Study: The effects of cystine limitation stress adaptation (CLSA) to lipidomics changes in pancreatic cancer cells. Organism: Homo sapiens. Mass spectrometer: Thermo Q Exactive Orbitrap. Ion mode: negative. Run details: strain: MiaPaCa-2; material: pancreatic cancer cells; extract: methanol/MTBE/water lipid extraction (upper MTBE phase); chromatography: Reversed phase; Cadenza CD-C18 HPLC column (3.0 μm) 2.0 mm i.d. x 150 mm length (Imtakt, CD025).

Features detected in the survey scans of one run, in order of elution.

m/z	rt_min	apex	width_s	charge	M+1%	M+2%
495.245	11.93	7.1e4	39	-	-	-
155.036	11.93	6.4e4	34	-	-	-
390.186	11.93	6.1e4	20	-	-	-
287.033	11.93	6.0e4	53	-	-	-
381.338	11.99	9.0e4	36	-	-	-
164.958	11.99	8.9e4	20	-	-	-
186.114	11.99	6.9e4	23	-	-	-
449.024	11.99	6.1e4	42	-	-	-
163.041	12.03	7.6e4	43	-	-	-
577.252	12.03	6.0e4	113	-	-	-
450.198	12.03	5.8e4	54	-	-	-
505.318	12.07	9.8e4	17	-	-	-
261.134	12.07	7.7e4	28	-	-	-
451.040	12.07	7.6e4	41	-	-	-
346.159	12.07	6.2e4	66	-	-	-
144.924	12.12	5.0e5	24	-	-	-
469.391	12.12	2.7e5	10	-	-	-
508.341	12.12	1.3e5	10	-	-	-
230.029	12.12	6.7e4	58	-	-	-
377.274	12.16	1.7e5	11	-	-	-
213.039	12.21	1.2e5	148	-	-	-
355.286	12.21	1.0e5	41	-	-	-
265.951	12.21	8.2e4	18	-	-	-
575.272	12.21	6.7e4	65	-	-	-
362.155	12.21	6.4e4	55	-	-	-
579.303	12.21	6.2e4	43	-	-	-
487.020	12.21	6.2e4	91	-	-	-
335.014	12.21	5.8e4	13	-	-	-
269.249	12.26	2.5e5	11	-	-	-
414.172	12.26	1.4e5	11	-	-	-
315.254	12.26	1.2e5	13	-	-	-
159.104	12.30	9.4e4	101	-	-	-
319.003	12.30	6.4e4	18	-	-	-
499.364	12.34	1.7e5	9	-	-	-
257.006	12.34	7.1e4	29	-	-	-
507.369	12.34	6.5e4	8	-	-	-
901.550	12.39	1.4e5	10	-	-	-
1009.214	12.39	1.3e5	8	-	-	-
156.982	12.39	9.3e4	12	-	-	-
389.108	12.39	7.2e4	15	-	-	-
394.136	12.44	7.9e4	62	-	-	-
443.155	12.44	7.3e4	46	-	-	-
424.183	12.44	7.0e4	31	-	-	-
334.123	12.44	5.7e4	28	-	-	-
533.292	12.47	3.6e5	11	1	36	-
355.286	12.47	1.4e5	9	-	-	-
447.150	12.47	7.3e4	35	-	-	-
445.133	12.47	7.2e4	13	-	-	-
567.267	12.47	6.8e4	48	-	-	-
311.223	12.47	6.3e4	110	-	-	-
359.296	12.51	2.8e5	10	-	-	-
469.391	12.51	2.3e5	10	-	-	-
415.307	12.51	2.0e5	12	-	-	-
413.328	12.51	1.5e5	10	-	-	-
401.107	12.51	7.8e4	18	-	-	-
547.202	12.51	5.8e4	15	-	-	-
389.270	12.57	5.3e5	10	1	21	-
823.502	12.57	2.2e5	12	1	51	-
369.302	12.57	1.9e5	14	-	-	-
526.214	12.57	8.1e4	28	-	-	-
580.400	12.60	3.4e5	12	1	33	-
821.487	12.60	1.9e5	15	1	45	-
729.182	12.60	1.7e5	9	-	-	-
835.559	12.60	8.4e4	15	-	-	-
417.140	12.60	6.6e4	45	-	-	-
364.125	12.60	5.7e4	33	-	-	-
487.181	12.64	9.0e4	61	-	-	-
503.214	12.64	8.8e4	45	-	-	-
463.311	12.64	8.3e4	15	-	-	-
487.021	12.64	6.8e4	37	-	-	-
297.135	12.64	5.6e4	41	-	-	-
215.166	12.64	5.6e4	44	-	-	-
146.967	12.67	3.0e5	97	-	-	-
487.219	12.67	6.5e4	31	-	-	-
513.380	12.72	5.0e5	12	1	29	-
818.560	12.72	8.3e4	10	-	-	-
233.931	12.72	6.8e4	31	-	-	-
649.310	12.72	6.4e4	22	-	-	-
415.123	12.72	6.4e4	63	-	-	-
241.997	12.72	6.3e4	37	-	-	-
491.250	12.72	6.2e4	55	-	-	-
551.271	12.77	6.3e4	31	-	-	-
313.239	12.77	6.3e4	14	-	-	-
503.175	12.80	8.9e4	87	-	-	-
281.026	12.80	7.0e4	35	-	-	-
529.228	12.80	6.4e4	20	-	-	-
371.097	12.80	6.3e4	74	-	-	-
518.362	12.84	9.1e4	14	-	-	-
358.995	12.88	7.8e4	40	-	-	-
144.924	12.93	6.2e5	12	-	-	-
378.919	12.93	7.0e4	29	-	-	-
333.939	12.93	6.7e4	49	-	-	-
403.124	12.93	6.4e4	30	-	-	-
620.504	12.93	6.4e4	77	-	-	-
549.218	12.93	6.2e4	39	-	-	-
555.267	12.93	5.6e4	22	-	-	-
249.978	12.97	5.7e5	9	-	-	-
582.416	12.97	1.4e5	9	-	-	-
790.529	12.97	1.0e5	12	-	-	-
232.932	12.97	7.5e4	20	-	-	-
464.178	12.97	6.9e4	53	-	-	-
369.302	13.00	5.1e5	9	-	-	-
415.307	13.00	2.4e5	9	-	-	-
472.347	13.00	2.2e5	9	-	-	-
860.572	13.00	1.0e5	11	-	-	-
449.167	13.00	6.3e4	79	-	-	-
186.086	13.00	6.3e4	35	-	-	-
289.012	13.00	6.2e4	28	-	-	-
560.335	13.03	4.1e5	12	-	-	-
628.323	13.03	1.3e5	11	-	-	-
821.487	13.03	9.2e4	9	-	-	-
884.572	13.03	9.0e4	26	-	-	-
696.313	13.03	8.5e4	11	-	-	-
349.187	13.03	7.1e4	35	-	-	-
589.251	13.03	5.8e4	35	-	-	-
385.112	13.08	8.2e4	57	-	-	-
202.081	13.08	8.0e4	52	-	-	-
271.192	13.08	7.6e4	33	-	-	-
285.207	13.08	7.2e4	158	-	-	-
321.018	13.08	5.7e4	33	-	-	-
383.015	13.08	5.7e4	41	-	-	-
603.267	13.08	5.6e4	48	-	-	-
665.305	13.08	5.6e4	23	-	-	-
401.006	13.08	5.6e4	18	-	-	-
915.529	13.12	9.4e4	10	-	-	-
230.956	13.12	9.1e4	59	-	-	-
531.207	13.12	8.0e4	24	-	-	-
505.192	13.12	6.2e4	46	-	-	-
239.015	13.12	5.9e4	24	-	-	-
369.156	13.12	5.6e4	18	-	-	-
837.484	13.15	9.5e4	11	-	-	-
211.135	13.15	7.4e4	48	-	-	-
471.187	13.15	5.7e4	25	-	-	-
409.312	13.19	5.7e5	11	1	32	-
766.530	13.19	1.2e5	8	-	-	-
204.957	13.19	9.1e4	11	-	-	-
187.135	13.19	8.1e4	22	-	-	-
551.271	13.19	7.0e4	60	-	-	-
391.002	13.19	6.6e4	53	-	-	-
353.005	13.19	5.9e4	18	-	-	-
297.959	13.19	5.7e4	28	-	-	-
834.555	13.24	4.5e5	28	1	45	13
429.139	13.24	9.2e4	41	-	-	-
185.119	13.24	9.2e4	26	-	-	-
473.165	13.24	5.8e4	71	-	-	-
808.540	13.26	5.6e5	12	1	45	-
792.545	13.26	5.6e5	12	1	47	15
431.156	13.26	1.1e5	161	-	-	-
373.113	13.26	8.1e4	20	-	-	-
249.098	13.26	6.2e4	26	-	-	-
172.099	13.26	5.9e4	19	-	-	-
561.219	13.26	5.8e4	84	-	-	-
796.519	13.31	1.1e5	24	-	-	-
819.563	13.31	7.5e4	14	-	-	-
842.562	13.34	1.2e5	8	-	-	-
459.150	13.34	7.9e4	24	-	-	-
494.362	13.34	7.7e4	17	-	-	-
417.140	13.34	6.1e4	12	-	-	-
545.223	13.34	5.9e4	19	-	-	-
661.447	13.34	5.8e4	15	-	-	-
639.238	13.40	1.8e5	11	-	-	-
303.008	13.40	5.9e4	17	-	-	-
355.286	13.43	3.3e5	17	-	-	-
241.182	13.43	9.5e4	15	-	-	-
156.982	13.43	8.4e4	56	-	-	-
247.119	13.43	6.4e4	47	-	-	-
605.245	13.43	6.3e4	33	-	-	-
212.980	13.43	5.8e4	33	-	-	-
309.280	13.49	5.6e5	12	-	-	-
271.082	13.49	1.9e5	19	-	-	-
159.977	13.49	1.9e5	22	-	-	-
496.204	13.49	1.7e5	25	-	-	-
323.296	13.49	1.6e5	18	-	-	-
420.152	13.49	1.5e5	13	-	-	-
152.979	13.49	1.5e5	21	-	-	-
380.156	13.49	1.4e5	27	-	-	-
508.205	13.49	1.4e5	18	-	-	-
319.104	13.49	1.3e5	21	-	-	-
276.035	13.49	1.3e5	30	-	-	-
325.312	13.49	1.2e5	22	-	-	-
231.124	13.49	1.2e5	28	-	-	-
301.166	13.49	1.1e5	28	-	-	-
219.103	13.49	1.1e5	55	-	-	-
505.266	13.49	1.1e5	36	-	-	-
463.183	13.49	1.1e5	34	-	-	-
424.183	13.49	1.0e5	15	-	-	-
579.267	13.49	6.8e4	66	-	-	-
322.115	13.49	6.4e4	36	-	-	-
164.958	13.49	5.8e4	45	-	-	-
161.046	13.54	5.4e5	17	-	-	-
463.219	13.54	5.0e5	17	-	-	-
287.114	13.54	5.0e5	19	-	-	-
493.230	13.54	4.5e5	17	-	-	-
452.178	13.54	4.5e5	19	-	-	-
259.082	13.54	4.3e5	17	-	-	-
391.198	13.54	4.2e5	13	-	-	-
347.135	13.54	4.2e5	21	-	-	-
389.182	13.54	3.8e5	24	-	-	-
403.198	13.54	3.7e5	21	-	-	-
159.031	13.54	3.7e5	15	-	-	-
315.109	13.54	3.5e5	19	-	-	-
215.057	13.54	3.5e5	19	-	-	-
189.041	13.54	3.5e5	13	-	-	-
217.072	13.54	3.3e5	17	-	-	-
436.183	13.54	3.3e5	15	-	-	-
521.261	13.54	3.1e5	17	-	-	-
229.072	13.54	3.1e5	19	-	-	-
408.152	13.54	3.0e5	13	-	-	-
431.194	13.54	2.9e5	17	-	-	-
477.235	13.54	2.9e5	19	-	-	-
255.088	13.54	2.9e5	19	-	-	-
285.098	13.54	2.9e5	13	-	-	-
433.209	13.54	2.8e5	19	-	-	-
343.140	13.54	2.8e5	17	-	-	-
289.093	13.54	2.8e5	21	-	-	-
491.214	13.54	2.8e5	19	-	-	-
264.935	13.54	2.7e5	17	-	-	-
447.224	13.54	2.6e5	31	-	-	-
245.067	13.54	2.6e5	19	-	-	-
465.235	13.54	2.6e5	15	-	-	-
392.157	13.54	2.5e5	13	-	-	-
220.969	13.54	2.5e5	19	-	-	-
373.187	13.54	2.5e5	19	-	-	-
350.110	13.54	2.4e5	13	-	-	-
437.204	13.54	2.4e5	13	-	-	-
175.062	13.54	2.3e5	27	-	-	-
313.130	13.54	2.3e5	17	-	-	-
233.067	13.54	2.2e5	19	-	-	-
301.093	13.54	2.2e5	19	-	-	-
308.998	13.54	2.1e5	102	-	-	-
231.051	13.54	2.1e5	13	-	-	-
461.240	13.54	2.0e5	17	-	-	-
526.215	13.54	2.0e5	10	-	-	-
377.183	13.54	2.0e5	17	-	-	-
338.110	13.54	2.0e5	21	-	-	-
421.209	13.54	2.0e5	17	-	-	-
269.103	13.54	2.0e5	17	-	-	-
394.136	13.54	1.9e5	15	-	-	-
387.203	13.54	1.9e5	17	-	-	-
299.150	13.54	1.9e5	27	-	-	-
378.141	13.54	1.9e5	19	-	-	-
423.188	13.54	1.9e5	19	-	-	-
227.056	13.54	1.8e5	19	-	-	-
459.188	13.54	1.8e5	13	-	-	-
352.126	13.54	1.6e5	13	-	-	-
422.167	13.54	1.5e5	15	-	-	-
290.133	13.54	1.4e5	34	-	-	-
334.115	13.54	1.3e5	17	-	-	-
410.168	13.54	1.3e5	21	-	-	-
553.250	13.54	1.2e5	37	-	-	-
435.224	13.54	1.1e5	21	-	-	-
357.119	13.54	1.1e5	21	-	-	-
343.177	13.54	1.1e5	25	-	-	-
494.225	13.54	1.1e5	15	-	-	-
331.177	13.54	1.0e5	49	-	-	-
371.172	13.54	1.0e5	64	-	-	-
275.078	13.54	1.0e5	18	-	-	-
453.198	13.54	1.0e5	28	-	-	-
165.020	13.54	1.0e5	40	-	-	-
415.198	13.54	1.0e5	17	-	-	-
375.203	13.54	9.8e4	24	-	-	-
450.162	13.54	9.0e4	10	-	-	-
507.245	13.54	8.6e4	26	-	-	-
449.240	13.54	8.5e4	25	-	-	-
395.157	13.54	8.1e4	19	-	-	-
611.295	13.54	8.0e4	31	-	-	-
595.298	13.54	7.9e4	30	-	-	-
479.250	13.54	7.7e4	24	-	-	-
315.182	13.54	7.7e4	22	-	-	-
583.263	13.54	7.7e4	22	-	-	-
243.197	13.54	7.2e4	89	-	-	-
299.187	13.54	6.9e4	33	-	-	-
393.141	13.54	6.7e4	55	-	-	-
203.057	13.60	3.5e5	17	-	-	-
329.161	13.60	3.0e5	17	-	-	-
466.194	13.60	2.6e5	22	-	-	-
454.194	13.60	2.6e5	19	-	-	-
364.125	13.60	2.6e5	19	-	-	-
396.152	13.60	2.2e5	17	-	-	-
357.156	13.60	2.1e5	13	-	-	-
321.156	13.60	1.8e5	24	-	-	-
746.502	13.60	1.8e5	30	-	-	-
510.220	13.60	1.8e5	19	-	-	-
291.145	13.60	1.7e5	16	-	-	-
465.198	13.60	1.7e5	19	-	-	-
519.245	13.60	1.6e5	152	-	-	-
423.328	13.60	1.5e5	13	-	-	-
477.198	13.60	1.5e5	63	-	-	-
459.225	13.60	1.5e5	17	-	-	-
464.178	13.60	1.5e5	16	-	-	-
482.188	13.60	1.4e5	21	-	-	-
167.072	13.60	1.2e5	30	-	-	-
424.147	13.60	1.2e5	17	-	-	-
428.188	13.60	9.8e4	17	-	-	-
415.161	13.60	9.8e4	82	-	-	-
242.177	13.60	8.1e4	32	-	-	-
315.255	13.60	7.9e4	36	-	-	-
621.279	13.60	7.7e4	59	-	-	-
440.178	13.60	7.6e4	30	-	-	-
293.176	13.60	7.6e4	34	-	-	-
498.220	13.60	7.2e4	22	-	-	-
497.224	13.60	6.7e4	67	-	-	-
395.193	13.60	5.9e4	39	-	-	-
405.140	13.60	5.7e4	21	-	-	-
313.166	13.60	5.6e4	37	-	-	-
860.573	13.65	2.1e5	33	1	53	-
816.544	13.65	1.1e5	32	-	-	-
332.922	13.65	1.0e5	36	-	-	-
605.283	13.65	6.6e4	59	-	-	-
818.560	13.71	1.6e5	49	-	-	-
475.182	13.71	9.5e4	57	-	-	-
197.964	13.75	7.6e4	107	-	-	-
319.003	13.75	7.0e4	60	-	-	-
501.036	13.75	5.8e4	62	-	-	-
144.924	13.84	3.3e5	34	-	-	-
683.478	13.84	3.3e5	10	-	-	-
443.339	13.84	1.1e5	10	-	-	-
358.995	13.84	7.5e4	64	-	-	-
163.041	13.84	6.7e4	21	-	-	-
153.057	13.87	6.3e4	44	-	-	-
277.145	13.87	6.2e4	26	-	-	-
405.214	13.87	5.6e4	73	-	-	-
192.930	13.91	6.1e4	22	-	-	-
409.369	13.95	1.5e5	13	-	-	-
851.537	13.95	1.4e5	12	-	-	-
207.932	13.95	9.9e4	34	-	-	-
411.385	13.95	9.8e4	21	-	-	-
459.149	13.95	8.6e4	98	-	-	-
339.009	13.95	6.3e4	40	-	-	-
281.026	13.95	5.8e4	28	-	-	-
823.502	14.00	2.7e5	11	-	-	-
650.443	14.00	1.9e5	11	-	-	-
884.572	14.00	1.7e5	18	1	41	-
893.546	14.00	7.1e4	32	-	-	-
249.098	14.00	6.0e4	42	-	-	-
371.097	14.00	5.6e4	31	-	-	-
348.860	14.04	2.9e5	13	-	-	-
299.919	14.04	1.9e5	10	-	-	-
187.943	14.04	1.2e5	20	-	-	-
858.556	14.04	1.1e5	21	-	-	-
792.545	14.04	1.0e5	8	-	-	-
772.519	14.04	9.0e4	27	-	-	-
182.989	14.04	7.0e4	18	-	-	-
806.524	14.09	5.7e5	13	1	43	21
645.497	14.09	8.2e4	10	-	-	-
465.018	14.09	6.9e4	28	-	-	-
609.279	14.09	5.6e4	47	-	-	-
818.560	14.12	1.7e5	13	-	-	-
265.951	14.12	1.0e5	74	-	-	-
848.573	14.12	7.4e4	27	-	-	-
531.207	14.12	6.9e4	19	-	-	-
259.155	14.12	6.7e4	29	-	-	-
373.113	14.17	6.7e4	125	-	-	-
697.494	14.22	6.5e5	12	-	-	-
820.519	14.22	6.9e4	34	-	-	-
447.150	14.22	6.8e4	50	-	-	-
523.240	14.22	6.4e4	30	-	-	-
501.235	14.22	5.6e4	61	-	-	-
766.530	14.27	4.5e5	12	-	-	-
806.562	14.27	3.1e5	9	-	-	-
506.362	14.27	2.3e5	11	-	-	-
497.422	14.27	1.6e5	22	-	-	-
498.425	14.27	1.0e5	16	-	-	-
277.093	14.27	7.8e4	65	-	-	-
621.279	14.27	5.7e4	32	-	-	-
605.246	14.27	5.6e4	20	-	-	-
562.390	14.32	6.9e5	14	1	34	-
836.573	14.32	5.7e5	22	1	45	-
851.536	14.32	4.2e5	17	1	37	-
796.519	14.32	2.0e5	11	-	-	-
204.957	14.32	8.9e4	17	-	-	-
163.041	14.32	8.5e4	14	-	-	-
335.014	14.32	7.6e4	20	-	-	-
419.033	14.32	7.4e4	22	-	-	-
383.015	14.32	6.5e4	66	-	-	-
573.257	14.32	6.5e4	24	-	-	-
186.114	14.32	6.4e4	26	-	-	-
491.250	14.32	6.1e4	39	-	-	-
862.588	14.37	4.3e5	17	1	61	17
792.544	14.37	2.8e5	14	-	-	-
691.508	14.37	2.1e5	11	-	-	-
387.129	14.37	7.9e4	40	-	-	-
319.039	14.37	7.4e4	57	-	-	-
457.208	14.37	6.2e4	43	-	-	-
591.303	14.37	6.0e4	24	-	-	-
431.339	14.40	2.7e5	11	-	-	-
369.302	14.40	1.4e5	14	-	-	-
545.223	14.40	6.7e4	64	-	-	-
281.026	14.40	6.4e4	15	-	-	-
535.276	14.40	6.1e4	30	-	-	-
849.520	14.45	2.3e5	21	1	58	-
842.561	14.45	8.9e4	10	-	-	-
846.593	14.45	8.2e4	13	-	-	-
385.112	14.45	7.9e4	68	-	-	-
401.107	14.45	7.4e4	32	-	-	-
575.272	14.45	6.6e4	20	-	-	-
433.049	14.45	6.5e4	18	-	-	-
378.919	14.45	5.8e4	34	-	-	-
612.452	14.50	2.3e5	8	-	-	-
820.575	14.50	1.4e5	21	1	50	-
